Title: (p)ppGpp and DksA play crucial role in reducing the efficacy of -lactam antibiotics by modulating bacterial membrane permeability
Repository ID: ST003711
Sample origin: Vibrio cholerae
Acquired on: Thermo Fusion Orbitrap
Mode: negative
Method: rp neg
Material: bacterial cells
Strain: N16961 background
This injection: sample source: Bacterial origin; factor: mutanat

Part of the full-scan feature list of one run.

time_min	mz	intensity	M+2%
0.70	261.8054	3.0e4	-
0.70	223.8316	2.3e4	-
0.70	169.8336	1.4e4	-
0.73	203.7991	3.6e4	-
0.73	211.0014	3.6e4	-
0.73	221.8345	3.5e4	-
0.73	126.9049	3.1e4	-
0.73	129.0192	2.8e4	-
0.73	98.9737	2.1e4	-
0.73	138.9801	1.6e4	-
0.76	225.0617	3.4e4	-
0.76	196.8949	2.2e4	-
0.76	195.0511	2.0e4	-
0.76	164.8393	1.4e4	-
0.79	445.0732	3.8e4	-
0.79	184.9857	3.7e4	-
0.79	465.9737	2.4e4	-
0.79	209.0667	1.1e4	-
0.79	207.0511	8.8e3	-
0.82	161.8498	3.4e4	-
0.82	420.0218	2.7e4	-
0.82	125.8731	2.6e4	-
0.82	426.0225	2.5e4	-
0.82	258.0387	2.2e4	-
0.82	274.1047	2.2e4	-
0.82	166.9751	2.1e4	-
0.82	342.0598	1.9e4	-
0.82	261.0730	1.8e4	-
0.82	203.8443	1.6e4	-
0.82	380.0034	1.4e4	-
0.82	91.0138	9.6e3	-
0.82	231.8634	9.2e3	-
0.82	211.8310	9.0e3	-
0.85	588.0754	3.8e4	-
0.85	163.8468	3.3e4	-
0.85	224.8270	3.1e4	-
0.85	227.8944	3.0e4	-
0.85	222.8299	2.9e4	-
0.85	199.0013	2.7e4	-
0.85	827.2681	2.6e4	-
0.85	873.2733	2.3e4	-
0.85	687.1073	2.2e4	-
0.85	127.8701	1.9e4	-
0.85	658.9863	1.9e4	-
0.85	334.1258	1.8e4	-
0.85	142.9983	1.6e4	-
0.85	243.0277	1.5e4	-
0.85	165.8439	1.4e4	-
0.85	170.8707	1.3e4	-
0.85	226.8240	1.3e4	-
0.85	177.8447	1.1e4	-
0.85	580.0465	1.1e4	-
0.85	196.9439	9.8e3	-
0.85	198.9860	9.7e3	-
0.85	193.0354	9.4e3	-
0.85	590.0798	8.8e3	-
0.85	279.7672	7.0e3	-
0.85	694.9627	6.2e3	-
0.88	799.2363	3.8e4	-
0.88	456.0664	3.3e4	-
0.88	222.8114	2.0e4	-
0.88	130.9440	1.0e4	-
0.88	228.8461	1.0e4	-
0.88	399.0466	8.3e3	-
0.88	302.0490	8.0e3	-
0.88	277.7702	7.4e3	-
0.91	222.9102	3.5e4	-
0.91	252.9733	3.5e4	-
0.91	297.8500	3.1e4	-
0.91	261.8733	3.0e4	-
0.91	310.9998	2.9e4	-
0.91	393.0442	2.6e4	-
0.91	180.8996	2.2e4	-
0.91	177.9126	1.8e4	-
0.91	304.9917	1.7e4	-
0.91	122.8940	1.6e4	-
0.91	278.8286	1.3e4	-
0.91	273.9424	1.3e4	-
0.91	179.8419	1.1e4	-
0.91	224.9073	1.1e4	-
0.91	124.8944	9.8e3	-
0.91	239.9739	9.7e3	-
0.91	155.8740	9.7e3	-
0.91	136.8627	9.4e3	-
0.91	126.9491	8.6e3	-
0.91	346.9765	8.4e3	-
0.91	303.0125	8.0e3	-
0.91	183.8483	7.6e3	-
0.91	232.9351	7.4e3	-
0.91	229.9369	7.0e3	-
0.91	166.9243	5.7e3	-
0.91	237.8977	5.5e3	-
0.94	93.0077	3.7e4	-
0.94	197.9024	3.3e4	-
0.94	256.8222	1.7e4	-
0.94	227.9368	1.7e4	-
0.94	199.0377	1.6e4	-
0.94	258.8192	1.5e4	-
0.94	253.8269	1.4e4	-
0.94	445.0215	1.2e4	-
0.94	261.8133	1.1e4	-
0.94	283.9028	1.1e4	-
0.94	251.0774	1.1e4	-
0.94	200.9891	9.7e3	-
0.94	170.8332	6.8e3	-
0.94	274.9553	6.6e3	-
0.94	132.6067	5.5e3	-
0.94	284.8384	5.2e3	-
0.94	408.9768	5.0e3	-
0.97	234.9396	2.6e4	-
0.97	202.9778	2.3e4	-
0.97	216.9667	2.2e4	-
0.97	72.9929	2.1e4	-
0.97	341.9293	1.9e4	-
0.97	281.9138	1.8e4	-
0.97	368.9996	1.5e4	-
0.97	248.9218	1.5e4	-
0.97	215.9368	1.4e4	-
0.97	255.9290	1.4e4	-
0.97	331.9479	1.2e4	-
0.97	132.9996	1.2e4	-
0.97	236.9348	1.2e4	-
0.97	144.9597	1.1e4	-
0.97	174.9828	9.4e3	-
0.97	300.9266	9.3e3	-
0.97	284.9543	7.7e3	-
0.97	252.9604	6.0e3	-
0.97	143.9514	4.3e3	-
0.97	104.9282	3.5e3	-
1.00	189.8580	3.7e4	-
1.00	191.0197	2.6e4	-
1.00	299.9191	2.0e4	-
1.00	348.8593	1.5e4	-
1.00	103.9201	1.3e4	-
1.00	332.9819	8.5e3	-
1.00	290.9714	8.1e3	-
1.00	367.9064	6.8e3	-
1.00	233.9397	5.6e3	-
1.00	249.9292	4.7e3	-
1.03	391.0163	3.0e4	-
1.03	421.9459	1.0e4	-
1.03	345.0107	1.0e4	-
1.03	192.0336	6.5e3	-
1.03	334.8804	3.8e3	-
1.05	68.9956	2.6e4	-
1.05	114.9339	2.6e4	-
1.05	482.1870	1.8e4	-
1.05	297.0706	1.5e4	-
1.05	239.9875	8.4e3	-
1.05	138.8900	5.3e3	-
1.05	143.8650	4.5e3	-
1.08	119.9468	3.4e4	-
1.08	116.0352	3.3e4	-
1.08	194.9243	2.4e4	-
1.08	260.9943	2.3e4	-
1.08	241.8922	1.8e4	-
1.08	145.0981	1.4e4	-
1.08	264.0026	1.0e4	-
1.08	262.0021	9.7e3	-
1.08	199.8994	9.0e3	-
1.08	123.9463	8.9e3	-
1.08	182.9000	8.8e3	-
1.08	320.8645	8.3e3	-
1.08	308.1102	8.3e3	-
1.08	137.8989	7.4e3	-
1.08	326.9036	6.1e3	-
1.08	310.9312	5.2e3	-
1.08	115.0147	4.5e3	-
1.08	291.8747	4.1e3	-
1.08	174.8871	3.9e3	-
1.08	198.8949	3.4e3	-
1.11	148.9187	2.1e4	-
1.11	490.8175	2.1e4	-
1.11	221.9469	2.0e4	-
1.11	536.8229	2.0e4	-
1.11	118.9267	1.8e4	-
1.11	136.8629	1.2e4	-
1.11	232.9319	1.2e4	-
1.11	136.9097	1.1e4	-
1.11	362.8756	1.1e4	-
1.11	165.0226	1.0e4	-
1.11	554.8335	8.7e3	-
1.11	306.9998	6.9e3	-
1.11	283.0703	6.7e3	-
1.11	181.9471	6.1e3	-
1.11	576.8155	6.1e3	-
1.11	175.9594	5.4e3	-
1.11	232.9446	4.7e3	-
1.11	343.8674	2.9e3	-
1.14	242.0784	3.1e4	-
1.14	187.0724	2.9e4	-
1.14	146.0821	2.9e4	-
1.14	391.9005	2.0e4	-
1.14	288.0840	1.6e4	-
1.14	291.0836	1.5e4	-
1.14	404.0146	1.4e4	-
1.14	431.0335	1.2e4	-
1.14	245.0780	1.0e4	-
1.14	371.0920	9.2e3	-
1.14	148.9389	8.1e3	-
